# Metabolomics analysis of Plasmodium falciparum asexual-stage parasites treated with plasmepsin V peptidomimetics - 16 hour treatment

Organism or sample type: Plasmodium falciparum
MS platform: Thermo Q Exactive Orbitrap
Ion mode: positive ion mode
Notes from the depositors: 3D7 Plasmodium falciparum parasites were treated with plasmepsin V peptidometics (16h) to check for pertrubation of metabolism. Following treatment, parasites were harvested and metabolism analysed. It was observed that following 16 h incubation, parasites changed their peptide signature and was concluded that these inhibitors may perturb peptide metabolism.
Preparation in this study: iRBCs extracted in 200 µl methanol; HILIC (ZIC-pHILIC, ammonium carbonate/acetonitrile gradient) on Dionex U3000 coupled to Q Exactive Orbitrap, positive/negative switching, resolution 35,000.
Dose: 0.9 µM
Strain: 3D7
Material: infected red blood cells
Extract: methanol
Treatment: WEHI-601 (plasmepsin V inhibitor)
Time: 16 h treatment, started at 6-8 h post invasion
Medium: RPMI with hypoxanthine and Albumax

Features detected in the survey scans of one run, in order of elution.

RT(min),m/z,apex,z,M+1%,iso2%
8.22,170.060,7.9e4,-,-,-
8.22,146.060,7.3e4,-,-,-
8.22,244.263,6.1e4,-,-,-
8.22,581.836,5.9e4,-,-,-
8.22,232.034,4.1e4,-,-,-
8.24,269.126,1.3e5,-,-,-
8.24,247.117,7.6e4,-,-,-
8.24,247.178,3.9e4,-,-,-
8.25,118.065,9.6e4,-,-,-
8.25,1220.719,8.8e4,-,-,-
8.25,636.792,4.7e4,-,-,-
8.25,717.329,4.6e4,-,-,-
8.25,393.311,4.3e4,-,-,-
8.25,143.073,3.9e4,-,-,-
8.27,144.080,1.2e5,-,-,-
8.27,1074.737,7.3e4,-,-,-
8.27,130.065,5.8e4,-,-,-
8.27,142.086,4.4e4,-,-,-
8.28,1125.746,4.2e4,-,-,-
8.28,633.347,3.8e4,-,-,-
8.28,173.128,3.6e4,-,-,-
8.28,833.783,3.6e4,-,-,-
8.30,180.065,4.0e5,1,16,-
8.30,268.190,1.8e5,-,-,-
8.30,114.055,1.5e5,-,-,-
8.30,362.742,1.3e5,-,-,-
8.30,130.966,1.1e5,-,-,-
8.30,251.164,8.0e4,-,-,-
8.30,302.564,5.7e4,-,-,-
8.30,453.892,5.3e4,-,-,-
8.30,163.075,4.0e4,-,-,-
8.32,559.855,6.2e4,-,-,-
8.32,927.283,5.4e4,-,-,-
8.32,475.872,5.1e4,-,-,-
8.32,1011.263,4.9e4,-,-,-
8.33,146.980,1.7e5,-,-,-
8.33,658.773,9.1e4,-,-,-
8.33,990.753,8.2e4,-,-,-
8.33,969.775,5.7e4,-,-,-
8.33,183.077,4.0e4,-,-,-
8.33,106.086,3.6e4,-,-,-
8.35,144.982,3.3e5,-,-,-
8.35,231.185,4.3e4,-,-,-
8.35,207.124,4.2e4,-,-,-
8.35,782.773,3.6e4,-,-,-
8.36,435.854,5.7e4,-,-,-
8.38,276.180,1.7e5,-,-,-
8.38,383.216,8.6e4,-,-,-
8.38,937.774,8.3e4,-,-,-
8.38,748.827,3.6e4,-,-,-
8.38,341.885,3.5e4,-,-,-
8.40,340.225,8.7e4,-,-,-
8.40,327.008,5.3e4,-,-,-
8.40,780.802,4.4e4,-,-,-
8.40,340.314,4.2e4,-,-,-
8.40,128.943,4.0e4,-,-,-
8.41,365.127,7.1e4,-,-,-
8.41,131.118,3.6e4,-,-,-
8.43,1010.766,1.3e5,-,-,-
8.43,297.921,3.8e4,-,-,-
8.44,305.124,7.3e4,-,-,-
8.44,762.594,6.3e4,-,-,-
8.44,340.180,5.9e4,-,-,-
8.44,176.037,4.6e4,-,-,-
8.44,196.105,4.4e4,-,-,-
8.44,230.247,4.1e4,-,-,-
8.44,193.142,4.0e4,-,-,-
8.44,304.248,3.7e4,-,-,-
8.46,134.027,1.5e5,-,-,-
8.46,601.846,1.0e5,-,-,-
8.46,340.302,8.3e4,-,-,-
8.46,453.409,7.0e4,-,-,-
8.46,527.886,5.0e4,-,-,-
8.46,1137.742,4.4e4,-,-,-
8.46,148.039,4.2e4,-,-,-
8.48,239.127,5.7e4,-,-,-
8.48,250.161,4.7e4,-,-,-
8.48,748.328,4.0e4,-,-,-
8.49,999.775,1.0e5,-,-,-
8.49,703.497,6.6e4,-,-,-
8.49,227.199,6.4e4,-,-,-
8.49,530.829,6.3e4,-,-,-
8.49,612.836,5.6e4,-,-,-
8.49,539.847,5.4e4,-,-,-
8.49,838.682,3.8e4,-,-,-
8.51,926.784,1.4e5,-,-,-
8.51,559.856,6.5e4,-,-,-
8.51,130.958,6.3e4,-,-,-
8.51,633.850,6.0e4,-,-,-
8.51,190.050,5.0e4,-,-,-
8.51,128.963,4.5e4,-,-,-
8.51,706.338,4.3e4,-,-,-
8.52,268.104,2.4e5,1,13,-
8.52,302.117,1.8e5,1,14,-
8.52,1178.730,6.4e4,-,-,-
8.52,214.144,4.9e4,-,-,-
8.52,296.089,3.7e4,-,-,-
8.54,621.855,1.5e5,-,-,-
8.54,790.319,5.2e4,-,-,-
8.54,1273.700,3.6e4,-,-,-
